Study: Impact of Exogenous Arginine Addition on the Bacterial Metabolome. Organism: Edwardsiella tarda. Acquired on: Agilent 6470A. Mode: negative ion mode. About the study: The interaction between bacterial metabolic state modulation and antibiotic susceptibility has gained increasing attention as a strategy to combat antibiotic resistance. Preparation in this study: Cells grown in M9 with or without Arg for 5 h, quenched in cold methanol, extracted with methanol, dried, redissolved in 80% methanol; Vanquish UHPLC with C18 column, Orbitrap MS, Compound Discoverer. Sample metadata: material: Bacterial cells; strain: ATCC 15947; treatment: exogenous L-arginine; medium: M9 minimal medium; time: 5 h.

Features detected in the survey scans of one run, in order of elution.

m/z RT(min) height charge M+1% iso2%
174.969 11.69 6.5e5 - - -
830.764 11.69 4.6e5 - - -
616.839 11.69 4.1e5 - - -
700.805 11.70 2.2e6 - - -
278.914 11.70 1.8e6 - - -
346.902 11.70 1.1e6 - - -
526.834 11.70 8.2e5 - - -
408.873 11.70 7.1e5 - - -
564.830 11.71 1.5e6 - - -
174.912 11.72 1.8e6 - - -
174.948 11.72 1.7e6 - - -
526.806 11.73 6.3e5 - - -
674.485 11.74 1.9e6 1 26 -
505.281 11.74 5.7e5 2 60 -
116.931 11.74 5.6e5 - - -
741.470 11.74 3.4e5 - - -
462.878 11.77 2.7e6 - - -
592.837 11.77 2.4e6 - - -
654.807 11.77 1.7e6 - - -
660.825 11.77 1.4e6 - - -
530.866 11.77 1.1e6 - - -
384.862 11.77 1.0e6 - - -
722.796 11.77 8.5e5 - - -
790.784 11.77 5.0e5 - - -
784.765 11.77 3.5e5 - - -
115.924 11.78 8.1e5 - - -
291.906 11.78 7.3e5 - - -
1053.619 11.78 3.7e5 - - -
450.844 11.79 3.3e6 - - -
518.831 11.79 3.1e6 - - -
586.819 11.79 2.9e6 - - -
189.931 11.79 2.6e6 - - -
324.880 11.79 2.5e6 - - -
104.927 11.79 2.5e6 - - -
204.966 11.79 2.0e6 - - -
207.967 11.79 2.0e6 - - -
217.952 11.79 2.0e6 - - -
318.891 11.79 1.9e6 - - -
174.934 11.79 1.7e6 - - -
144.942 11.79 1.6e6 - - -
319.889 11.79 1.5e6 - - -
138.906 11.79 1.5e6 - - -
404.844 11.79 1.4e6 - - -
229.936 11.79 1.1e6 - - -
304.892 11.79 7.6e5 - - -
392.868 11.79 6.5e5 - - -
276.896 11.79 6.2e5 - - -
648.790 11.79 6.1e5 - - -
344.862 11.79 6.0e5 - - -
254.926 11.79 5.6e5 - - -
716.778 11.79 5.6e5 - - -
392.852 11.79 5.3e5 - - -
113.007 11.79 5.2e5 - - -
218.982 11.79 4.6e5 - - -
374.895 11.79 4.3e5 - - -
520.834 11.79 3.8e5 - - -
596.772 11.79 3.6e5 - - -
660.470 11.81 5.7e5 - - -
174.948 11.82 1.4e6 - - -
653.263 11.83 4.1e5 - - -
659.466 11.84 1.4e6 - - -
591.292 11.85 7.0e5 - - -
130.972 11.86 3.7e5 - - -
116.932 11.88 5.4e5 - - -
242.956 11.88 3.7e5 - - -
174.967 11.89 1.1e6 - - -
174.948 11.91 1.3e6 - - -
191.918 11.92 3.8e5 - - -
197.938 11.92 3.7e5 - - -
